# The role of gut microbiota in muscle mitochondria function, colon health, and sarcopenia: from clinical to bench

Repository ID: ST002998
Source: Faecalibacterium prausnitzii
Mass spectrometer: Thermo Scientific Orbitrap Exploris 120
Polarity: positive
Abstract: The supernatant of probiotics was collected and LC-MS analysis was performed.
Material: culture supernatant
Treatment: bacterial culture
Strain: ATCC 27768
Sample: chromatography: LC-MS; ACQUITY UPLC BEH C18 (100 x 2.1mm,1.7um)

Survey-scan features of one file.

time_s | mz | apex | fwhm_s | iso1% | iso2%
261 | 492.2 | 4.1e5 | 6 | - | -
261 | 819.4 | 3.5e5 | 3 | - | -
261 | 701.3 | 2.6e5 | 3 | - | -
261 | 325.1 | 2.4e5 | 5 | - | -
261 | 253.1 | 2.4e5 | 3 | - | -
262 | 263.1 | 2.6e6 | 5 | 11 | -
262 | 435.2 | 2.6e6 | 3 | 17 | -
262 | 363.2 | 1.4e6 | 3 | - | -
262 | 374.2 | 1.3e6 | 3 | - | -
262 | 770.3 | 1.1e6 | 5 | 35 | -
262 | 245.1 | 9.8e5 | 3 | - | -
262 | 562.2 | 5.3e5 | 5 | - | -
262 | 796.3 | 4.1e5 | 3 | - | -
262 | 83.2 | 3.3e5 | 3 | - | -
262 | 813.4 | 3.0e5 | 3 | - | -
262 | 290.1 | 2.7e5 | 5 | - | -
262 | 627.8 | 2.6e5 | 5 | - | -
262 | 634.3 | 2.3e5 | 4 | - | -
262 | 646.8 | 2.2e5 | 3 | 54 | -
262 | 730.9 | 1.6e6 | 4 | 33 | -
262 | 731.4 | 1.2e6 | 3 | - | -
262 | 481.2 | 1.1e6 | 3 | 22 | -
262 | 219.1 | 1.1e6 | 3 | - | -
262 | 570.3 | 7.7e5 | 6 | 31 | 25
262 | 486.7 | 7.1e5 | 3 | - | -
262 | 527.2 | 6.5e5 | 3 | - | -
262 | 472.2 | 6.4e5 | 3 | - | -
262 | 809.4 | 5.6e5 | 4 | - | -
262 | 653.1 | 5.5e5 | 4 | - | -
262 | 531.2 | 4.7e5 | 3 | - | -
262 | 549.2 | 4.4e5 | 3 | - | -
262 | 487.3 | 3.4e5 | 5 | - | -
262 | 722.8 | 3.0e5 | 4 | 49 | -
262 | 734.3 | 2.8e5 | 6 | - | -
262 | 689.8 | 2.5e5 | 3 | - | -
262 | 663.8 | 2.2e5 | 4 | - | -
262 | 845.4 | 2.2e5 | 4 | 47 | -
263 | 294.2 | 1.9e6 | 27 | - | -
263 | 284.2 | 1.7e6 | 4 | - | -
263 | 319.2 | 9.5e5 | 7 | 36 | -
263 | 365.2 | 9.2e5 | 3 | - | -
263 | 371.7 | 7.0e5 | 3 | - | -
263 | 456.2 | 6.9e5 | 4 | - | -
263 | 340.1 | 6.5e5 | 3 | - | -
263 | 443.3 | 6.1e5 | 5 | - | -
263 | 360.1 | 4.6e5 | 5 | - | -
263 | 713.9 | 4.5e5 | 3 | - | -
263 | 769.3 | 4.4e5 | 3 | - | -
263 | 470.2 | 4.4e5 | 4 | - | -
263 | 713.4 | 4.3e5 | 3 | - | -
263 | 385.7 | 3.8e5 | 3 | - | -
263 | 535.2 | 3.6e5 | 5 | - | -
263 | 421.2 | 3.4e5 | 7 | - | -
263 | 257.7 | 3.1e5 | 4 | - | -
263 | 436.7 | 3.1e5 | 4 | - | -
263 | 528.8 | 2.8e5 | 4 | - | -
263 | 268.1 | 2.4e5 | 8 | - | -
263 | 450.2 | 2.3e5 | 9 | - | -
264 | 293.1 | 2.4e6 | 8 | - | -
264 | 235.1 | 1.8e6 | 24 | 10 | -
264 | 647.3 | 1.2e6 | 3 | 25 | -
264 | 420.7 | 8.7e5 | 7 | 10 | -
264 | 280.1 | 7.8e5 | 27 | - | -
264 | 543.2 | 6.8e5 | 3 | - | -
264 | 328.1 | 6.5e5 | 19 | - | -
264 | 192.1 | 6.3e5 | 8 | - | -
264 | 627.3 | 6.0e5 | 5 | 24 | -
264 | 331.2 | 5.0e5 | 6 | - | -
264 | 782.3 | 4.7e5 | 3 | 39 | -
264 | 282.1 | 4.2e5 | 9 | - | -
264 | 791.4 | 3.3e5 | 4 | - | -
264 | 577.8 | 3.0e5 | 5 | - | -
264 | 414.9 | 2.2e5 | 3 | - | -
264 | 760.3 | 2.2e5 | 6 | 58 | -
264 | 225.1 | 6.6e5 | 4 | - | -
264 | 249.1 | 4.9e5 | 7 | 28 | -
264 | 824.3 | 4.7e5 | 3 | 53 | -
264 | 239.1 | 4.5e5 | 5 | - | -
264 | 584.2 | 3.7e5 | 3 | - | -
264 | 578.3 | 3.1e5 | 4 | - | -
264 | 469.2 | 2.6e5 | 4 | - | -
265 | 431.2 | 1.7e6 | 3 | - | -
265 | 599.2 | 1.4e6 | 3 | 22 | -
265 | 658.3 | 6.1e5 | 4 | - | -
265 | 348.1 | 5.0e5 | 3 | - | -
265 | 178.1 | 4.9e5 | 10 | - | -
265 | 560.3 | 3.5e5 | 5 | - | -
265 | 645.3 | 3.4e5 | 5 | - | -
266 | 674.3 | 1.8e6 | 4 | - | -
266 | 404.2 | 9.8e5 | 4 | - | -
266 | 531.2 | 7.1e5 | 3 | - | -
266 | 394.2 | 6.7e5 | 5 | - | -
266 | 172.1 | 6.6e5 | 3 | - | -
266 | 403.2 | 4.8e5 | 6 | - | -
266 | 410.2 | 4.5e5 | 9 | 20 | -
266 | 638.2 | 3.4e5 | 4 | - | -
266 | 560.0 | 3.4e5 | 5 | - | -
266 | 833.3 | 3.0e5 | 3 | 47 | -
266 | 696.2 | 2.7e5 | 3 | - | -
266 | 183.1 | 2.6e5 | 13 | - | -
266 | 479.7 | 2.6e5 | 3 | - | -
266 | 391.1 | 3.2e6 | 3 | 14 | -
266 | 662.3 | 2.7e6 | 3 | 33 | -
266 | 862.4 | 1.4e6 | 3 | 46 | -
266 | 1097.5 | 1.0e6 | 3 | 61 | 19
266 | 619.3 | 9.0e5 | 3 | 40 | -
266 | 630.1 | 5.3e5 | 5 | 48 | -
266 | 509.7 | 3.3e5 | 5 | - | -
266 | 510.2 | 3.1e5 | 5 | - | -
266 | 331.7 | 2.7e5 | 3 | - | -
266 | 329.2 | 2.3e5 | 16 | - | -
267 | 419.2 | 1.6e6 | 3 | - | -
267 | 775.9 | 1.1e6 | 3 | 41 | -
267 | 776.4 | 9.7e5 | 3 | - | -
267 | 147.1 | 7.7e5 | 5 | - | -
267 | 335.2 | 6.7e5 | 3 | - | -
267 | 586.3 | 6.4e5 | 3 | 27 | -
267 | 544.2 | 5.2e5 | 3 | - | -
267 | 431.7 | 4.4e5 | 3 | - | -
267 | 443.7 | 4.4e5 | 5 | - | -
267 | 291.2 | 3.2e5 | 5 | - | -
267 | 639.8 | 2.3e5 | 4 | - | -
267 | 480.7 | 2.2e5 | 3 | - | -
268 | 244.2 | 1.8e6 | 3 | - | -
268 | 266.2 | 1.8e6 | 6 | 13 | -
268 | 504.2 | 8.4e5 | 4 | - | -
268 | 586.7 | 7.3e5 | 5 | - | -
268 | 433.2 | 6.6e5 | 3 | - | -
268 | 425.1 | 5.5e5 | 5 | 24 | -
268 | 649.3 | 5.4e5 | 4 | - | -
268 | 690.9 | 4.5e5 | 3 | - | -
268 | 472.2 | 3.8e5 | 3 | - | -
268 | 491.2 | 3.8e5 | 4 | - | -
268 | 587.0 | 3.8e5 | 7 | - | -
268 | 639.3 | 3.7e5 | 4 | - | -
268 | 477.2 | 3.5e5 | 4 | - | -
268 | 814.3 | 3.2e5 | 3 | - | -
268 | 455.7 | 3.2e5 | 3 | - | -
268 | 762.4 | 3.0e5 | 6 | 46 | -
268 | 361.2 | 3.0e5 | 4 | - | -
268 | 582.2 | 2.9e5 | 3 | - | -
268 | 789.3 | 2.6e5 | 4 | 32 | -
268 | 626.2 | 2.5e5 | 3 | - | -
268 | 630.3 | 2.4e5 | 3 | - | -
268 | 762.9 | 2.3e5 | 5 | - | -
268 | 691.4 | 2.3e5 | 4 | - | -
268 | 522.2 | 3.5e6 | 3 | 22 | -
268 | 555.2 | 2.8e6 | 3 | 27 | 5
268 | 277.1 | 2.2e6 | 3 | 18 | -
268 | 439.2 | 7.7e5 | 8 | - | -
268 | 660.2 | 6.4e5 | 3 | 30 | -
268 | 438.2 | 6.0e5 | 4 | - | -
268 | 527.1 | 5.3e5 | 3 | - | -
268 | 516.2 | 5.2e5 | 3 | - | -
268 | 399.1 | 4.5e5 | 3 | - | -
268 | 747.3 | 4.4e5 | 5 | - | -
268 | 739.3 | 4.2e5 | 4 | 41 | -
268 | 662.8 | 4.1e5 | 6 | - | -
268 | 559.2 | 3.9e5 | 3 | - | -
268 | 201.1 | 2.8e5 | 4 | - | -
268 | 543.8 | 2.3e5 | 6 | - | -
269 | 225.0 | 1.5e6 | 3 | - | -
269 | 205.1 | 1.5e6 | 3 | - | -
269 | 315.2 | 1.4e6 | 4 | - | -
269 | 243.0 | 9.2e5 | 3 | - | -
269 | 127.0 | 8.9e5 | 3 | - | -
269 | 530.2 | 8.2e5 | 3 | - | -
269 | 261.0 | 7.1e5 | 3 | - | -
269 | 617.8 | 6.6e5 | 4 | - | -
269 | 887.4 | 6.1e5 | 5 | 45 | 17
269 | 481.2 | 5.6e5 | 3 | - | -
269 | 487.2 | 5.5e5 | 4 | - | -
269 | 207.0 | 5.3e5 | 3 | - | -
269 | 768.4 | 5.2e5 | 4 | - | -
269 | 452.7 | 5.1e5 | 5 | - | -
269 | 99.0 | 3.9e5 | 3 | - | -
269 | 768.9 | 3.5e5 | 4 | - | -
269 | 465.2 | 3.4e5 | 5 | 49 | -
269 | 283.0 | 3.3e5 | 3 | - | -
269 | 521.1 | 3.2e5 | 3 | - | -
269 | 488.2 | 3.1e5 | 5 | - | -
269 | 453.2 | 2.8e5 | 5 | - | -
269 | 519.2 | 2.7e5 | 3 | - | -
270 | 654.2 | 2.1e6 | 4 | 28 | -
270 | 553.3 | 9.8e5 | 5 | 17 | -
270 | 405.2 | 9.4e5 | 3 | - | -
270 | 413.8 | 7.0e5 | 5 | - | -
270 | 730.3 | 5.5e5 | 3 | - | -
270 | 420.2 | 5.0e5 | 4 | - | -
270 | 699.8 | 5.0e5 | 3 | - | -
270 | 511.2 | 4.9e5 | 3 | 32 | -
270 | 700.3 | 4.7e5 | 3 | - | -
270 | 481.7 | 4.2e5 | 3 | - | -
270 | 614.2 | 3.7e5 | 4 | 20 | -
270 | 228.1 | 3.6e5 | 5 | - | -
270 | 220.6 | 3.5e5 | 5 | - | -
270 | 351.7 | 3.4e5 | 3 | - | -
270 | 281.1 | 3.0e5 | 7 | - | -
270 | 563.7 | 2.7e5 | 7 | - | -
270 | 728.4 | 1.7e6 | 3 | 36 | -
270 | 618.3 | 1.5e6 | 4 | - | -
270 | 75.0 | 1.3e6 | 3 | - | -
270 | 728.9 | 1.2e6 | 3 | 19 | -
270 | 697.3 | 9.8e5 | 3 | 16 | -
270 | 664.3 | 8.7e5 | 3 | 31 | -
270 | 442.3 | 7.7e5 | 4 | - | -
270 | 414.1 | 7.3e5 | 3 | 15 | -
270 | 352.1 | 7.1e5 | 3 | - | -
270 | 670.1 | 6.7e5 | 5 | - | -
270 | 553.8 | 6.3e5 | 3 | - | -
270 | 333.2 | 6.1e5 | 5 | - | -
270 | 764.9 | 5.4e5 | 3 | 39 | -
270 | 414.3 | 4.3e5 | 4 | 25 | -
270 | 765.4 | 3.8e5 | 5 | - | -
270 | 366.2 | 3.3e5 | 7 | - | -
270 | 374.1 | 3.3e5 | 4 | - | -
270 | 522.8 | 3.1e5 | 4 | - | -
270 | 307.7 | 2.9e5 | 3 | - | -
270 | 558.3 | 2.3e5 | 4 | - | -
270 | 633.4 | 2.2e5 | 3 | - | -
271 | 551.2 | 1.6e6 | 3 | 24 | -
271 | 233.1 | 1.1e6 | 10 | - | -
271 | 777.4 | 8.1e5 | 3 | 41 | -
271 | 429.7 | 4.9e5 | 3 | - | -
271 | 838.4 | 3.3e5 | 4 | 45 | -
271 | 632.9 | 2.9e5 | 3 | - | -
271 | 430.2 | 2.8e5 | 3 | - | -
271 | 626.8 | 2.8e5 | 3 | - | -
271 | 629.1 | 2.8e5 | 3 | - | -
271 | 455.3 | 2.4e5 | 5 | - | -
271 | 657.3 | 2.4e5 | 6 | - | -
271 | 477.8 | 2.3e5 | 5 | - | -
271 | 437.2 | 2.2e5 | 6 | - | -
272 | 847.3 | 1.4e6 | 3 | 43 | -
272 | 438.7 | 1.1e6 | 4 | 16 | -
272 | 777.9 | 6.9e5 | 3 | - | -
272 | 752.9 | 4.7e5 | 3 | - | -
272 | 565.8 | 4.0e5 | 4 | - | -
272 | 288.2 | 3.6e5 | 7 | - | -
272 | 444.2 | 2.9e5 | 3 | - | -
272 | 687.3 | 2.9e5 | 6 | 50 | -
272 | 770.3 | 8.6e5 | 4 | 41 | -
272 | 523.8 | 6.7e5 | 5 | 20 | -
272 | 565.3 | 6.7e5 | 3 | - | -
272 | 939.4 | 4.8e5 | 3 | - | -
272 | 624.3 | 4.8e5 | 5 | 33 | -
272 | 396.2 | 4.6e5 | 5 | - | -
272 | 737.2 | 4.2e5 | 3 | - | -
272 | 524.2 | 4.0e5 | 7 | 30 | -
272 | 1090.4 | 3.2e5 | 3 | 61 | -
272 | 868.3 | 2.8e5 | 3 | 53 | -
272 | 226.2 | 2.2e5 | 5 | - | -
273 | 542.2 | 1.9e6 | 3 | 24 | -
273 | 493.2 | 1.7e6 | 3 | - | -
273 | 507.2 | 1.7e6 | 3 | - | -
273 | 622.2 | 1.4e6 | 3 | - | -
273 | 406.1 | 1.3e6 | 3 | - | -
273 | 573.3 | 9.7e5 | 3 | 26 | -
273 | 508.7 | 7.7e5 | 3 | - | -
273 | 976.3 | 4.5e5 | 3 | - | -
273 | 644.2 | 4.1e5 | 3 | - | -
273 | 669.1 | 3.8e5 | 3 | - | -
273 | 404.2 | 2.6e5 | 3 | - | -
274 | 424.1 | 9.2e5 | 5 | - | -
274 | 476.7 | 8.7e5 | 4 | - | -
274 | 290.1 | 6.8e5 | 5 | - | -
274 | 307.2 | 3.3e5 | 3 | - | -
274 | 591.8 | 3.2e5 | 3 | - | -
274 | 392.1 | 3.1e5 | 3 | - | -
274 | 970.4 | 3.1e5 | 5 | - | -
274 | 494.8 | 2.5e5 | 3 | - | -
274 | 711.3 | 1.6e6 | 3 | 33 | -
274 | 570.3 | 7.1e5 | 3 | 31 | -
274 | 532.8 | 4.6e5 | 5 | - | -
274 | 831.9 | 4.2e5 | 3 | - | -
274 | 301.2 | 4.0e5 | 5 | - | -
274 | 952.4 | 3.6e5 | 3 | 46 | -
274 | 304.2 | 2.9e5 | 3 | - | -
274 | 642.2 | 2.8e5 | 6 | 45 | -
274 | 533.3 | 2.8e5 | 5 | - | -
274 | 240.2 | 2.6e5 | 5 | - | -
274 | 416.2 | 2.4e5 | 2 | - | -
275 | 316.2 | 2.4e6 | 6 | - | -
275 | 753.3 | 1.5e6 | 3 | 39 | -
275 | 977.4 | 1.4e6 | 3 | 47 | -
275 | 635.3 | 1.1e6 | 3 | 39 | -
275 | 753.8 | 1.1e6 | 3 | 22 | -
275 | 316.7 | 8.1e5 | 6 | - | -
275 | 591.2 | 7.2e5 | 5 | - | -
275 | 831.4 | 5.6e5 | 3 | 48 | -
275 | 978.9 | 5.5e5 | 3 | 50 | -
275 | 514.7 | 5.1e5 | 4 | - | -
275 | 764.3 | 4.5e5 | 4 | - | -
275 | 827.3 | 4.0e5 | 3 | - | -
275 | 837.3 | 3.7e5 | 3 | - | -
275 | 669.3 | 3.2e5 | 5 | - | -
275 | 520.2 | 3.1e5 | 3 | - | -
275 | 377.2 | 3.0e5 | 3 | - | -
275 | 827.8 | 3.0e5 | 3 | - | -
275 | 710.3 | 2.8e5 | 3 | - | -
275 | 722.4 | 2.4e5 | 3 | - | -
275 | 459.3 | 2.3e5 | 5 | - | -
276 | 505.2 | 2.2e6 | 3 | 18 | -
276 | 489.2 | 1.5e6 | 3 | - | -
276 | 890.3 | 1.2e6 | 3 | 37 | -
276 | 489.7 | 7.7e5 | 3 | - | -
276 | 803.4 | 6.0e5 | 3 | 42 | -
276 | 805.8 | 5.8e5 | 3 | - | -
276 | 745.3 | 4.8e5 | 3 | 34 | -
276 | 479.2 | 4.5e5 | 3 | 19 | -
276 | 426.7 | 2.8e5 | 4 | - | -
276 | 515.2 | 2.5e5 | 3 | - | -
276 | 805.3 | 2.4e5 | 3 | - | -
276 | 527.2 | 1.0e6 | 6 | 17 | 14
276 | 487.2 | 6.9e5 | 3 | - | -
276 | 566.2 | 5.8e5 | 3 | 22 | -
276 | 495.8 | 5.7e5 | 3 | - | -
276 | 325.1 | 4.7e5 | 3 | - | -
276 | 806.3 | 4.6e5 | 3 | - | -
276 | 319.2 | 4.1e5 | 5 | - | -
276 | 705.3 | 3.4e5 | 4 | - | -
276 | 496.3 | 2.8e5 | 3 | - | -
276 | 767.3 | 2.5e5 | 4 | - | -
276 | 322.2 | 2.2e5 | 5 | - | -
277 | 527.1 | 8.7e5 | 4 | 21 | -
277 | 447.3 | 5.5e5 | 4 | - | -
277 | 253.6 | 4.4e5 | 5 | - | -
277 | 600.3 | 4.4e5 | 3 | 34 | -
277 | 418.7 | 4.2e5 | 5 | - | -
277 | 648.2 | 4.0e5 | 5 | 24 | -
277 | 229.6 | 3.6e5 | 4 | - | -
277 | 679.3 | 3.0e5 | 3 | 32 | -
277 | 436.6 | 2.8e5 | 4 | - | -
277 | 1030.4 | 2.2e5 | 4 | - | -
278 | 337.2 | 3.1e6 | 24 | - | -
278 | 623.2 | 2.9e6 | 3 | 27 | -
278 | 396.2 | 2.5e6 | 3 | 11 | 10
278 | 817.4 | 1.6e6 | 3 | 34 | -
278 | 817.9 | 1.3e6 | 3 | 15 | -
278 | 396.7 | 1.1e6 | 3 | - | -
278 | 909.4 | 6.6e5 | 3 | 41 | -
278 | 507.2 | 6.4e5 | 3 | - | -
278 | 828.4 | 2.9e5 | 3 | - | -
278 | 447.8 | 2.9e5 | 4 | - | -
278 | 503.3 | 2.7e5 | 4 | - | -
278 | 335.2 | 5.2e5 | 4 | - | -
278 | 1010.4 | 5.2e5 | 3 | 25 | -
278 | 1009.9 | 5.1e5 | 3 | 63 | -
278 | 750.3 | 4.6e5 | 3 | - | -
278 | 427.2 | 2.9e5 | 3 | - | -
278 | 755.3 | 2.7e5 | 4 | 47 | -
278 | 962.4 | 2.2e5 | 3 | - | -
279 | 499.2 | 3.2e6 | 3 | 21 | -
279 | 1018.9 | 1.4e6 | 3 | 50 | -
279 | 751.3 | 1.4e6 | 3 | 34 | -
279 | 1019.4 | 1.3e6 | 3 | 23 | -
279 | 507.3 | 9.8e5 | 3 | - | -
279 | 521.2 | 8.7e5 | 3 | - | -
279 | 409.0 | 8.1e5 | 3 | 11 | -
279 | 333.2 | 6.0e5 | 4 | - | -
279 | 627.8 | 5.4e5 | 3 | 32 | -
279 | 507.8 | 5.4e5 | 5 | - | -
279 | 418.9 | 4.7e5 | 2 | - | -
279 | 572.3 | 4.5e5 | 3 | - | -
279 | 557.8 | 4.2e5 | 3 | - | -
279 | 628.3 | 2.9e5 | 3 | - | -
279 | 596.3 | 2.7e5 | 2 | - | -
279 | 592.2 | 2.6e5 | 3 | - | -
279 | 336.7 | 2.4e5 | 5 | - | -
279 | 750.8 | 2.2e5 | 4 | 52 | -
280 | 655.3 | 9.5e5 | 3 | - | -
280 | 515.1 | 8.6e5 | 2 | - | -
280 | 655.6 | 6.8e5 | 3 | - | -
280 | 655.0 | 6.6e5 | 5 | 52 | 19
280 | 556.2 | 6.3e5 | 3 | - | -
280 | 303.2 | 5.3e5 | 3 | - | -
280 | 873.4 | 4.5e5 | 3 | - | -
280 | 430.2 | 3.7e5 | 3 | - | -
280 | 873.7 | 3.6e5 | 3 | - | -
280 | 991.9 | 3.3e5 | 2 | - | -
280 | 215.6 | 3.2e5 | 3 | - | -
280 | 873.1 | 2.8e5 | 3 | 88 | -
280 | 928.4 | 2.8e5 | 4 | 35 | -
280 | 927.4 | 2.8e5 | 3 | - | -
280 | 394.1 | 2.4e5 | 5 | - | -
280 | 706.2 | 2.6e6 | 3 | - | -
280 | 338.2 | 1.7e6 | 3 | 8 | -
280 | 845.8 | 8.2e5 | 3 | 45 | -
280 | 846.3 | 7.9e5 | 3 | - | -
280 | 940.4 | 6.3e5 | 2 | - | -
280 | 939.9 | 6.2e5 | 2 | 73 | -
280 | 402.2 | 6.1e5 | 4 | - | -
280 | 338.7 | 4.2e5 | 3 | - | -
280 | 589.8 | 3.8e5 | 3 | 31 | -
280 | 786.3 | 3.4e5 | 3 | - | -
280 | 1049.9 | 2.8e5 | 4 | 92 | -
280 | 1002.4 | 2.5e5 | 3 | - | -
280 | 323.2 | 2.4e5 | 4 | - | -
280 | 586.3 | 2.4e5 | 5 | - | -
280 | 552.8 | 2.3e5 | 4 | - | -
